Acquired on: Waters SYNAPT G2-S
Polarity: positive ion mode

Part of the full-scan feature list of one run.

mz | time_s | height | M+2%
742.5327 | 807 | 3.8e4 | -
744.5486 | 807 | 3.7e4 | -
788.5131 | 807 | 3.2e4 | -
770.5625 | 807 | 3.0e4 | -
812.5161 | 807 | 3.0e4 | -
184.0730 | 807 | 2.9e4 | -
762.5017 | 807 | 2.7e4 | -
813.6791 | 807 | 2.7e4 | -
802.4739 | 807 | 2.1e4 | -
703.5704 | 807 | 2.1e4 | -
802.5316 | 807 | 1.8e4 | -
826.5543 | 807 | 1.8e4 | -
800.5391 | 807 | 1.6e4 | -
796.5158 | 807 | 1.5e4 | -
575.4995 | 807 | 1.5e4 | -
649.5147 | 807 | 1.4e4 | -
818.5063 | 807 | 1.2e4 | -
627.5306 | 807 | 1.1e4 | -
730.5334 | 807 | 1.1e4 | -
599.4998 | 807 | 9.4e3 | -
785.4463 | 807 | 7.9e3 | -
815.5308 | 807 | 7.7e3 | -
783.5125 | 807 | 4.9e3 | -
621.4836 | 807 | 3.9e3 | -
809.5228 | 807 | 3.4e3 | -
763.4538 | 807 | 3.0e3 | -
577.5111 | 807 | 2.7e3 | -
478.3269 | 811 | 6.1e4 | -
139.9879 | 811 | 4.2e4 | -
100.9569 | 811 | 2.9e4 | -
124.9643 | 811 | 1.8e4 | -
141.9833 | 811 | 1.6e4 | -
361.2722 | 811 | 1.3e4 | -
385.2722 | 811 | 1.1e4 | -
504.3416 | 811 | 1.0e4 | -
126.9601 | 811 | 6.7e3 | -
113.9637 | 814 | 8.1e4 | -
111.9684 | 814 | 4.4e3 | -
241.8835 | 823 | 1.4e4 | -
213.8884 | 823 | 1.0e4 | 20
184.8847 | 823 | 4.1e3 | -
156.8899 | 823 | 3.7e3 | -
131.9299 | 828 | 7.4e3 | -
133.9275 | 828 | 3.5e3 | -
217.8592 | 828 | 2.4e3 | -
172.9768 | 831 | 2.4e3 | -
137.9876 | 836 | 3.1e4 | -
142.9661 | 836 | 3.3e3 | -
275.8880 | 839 | 2.4e3 | -
262.8566 | 843 | 4.0e3 | -
234.8621 | 843 | 2.5e3 | -
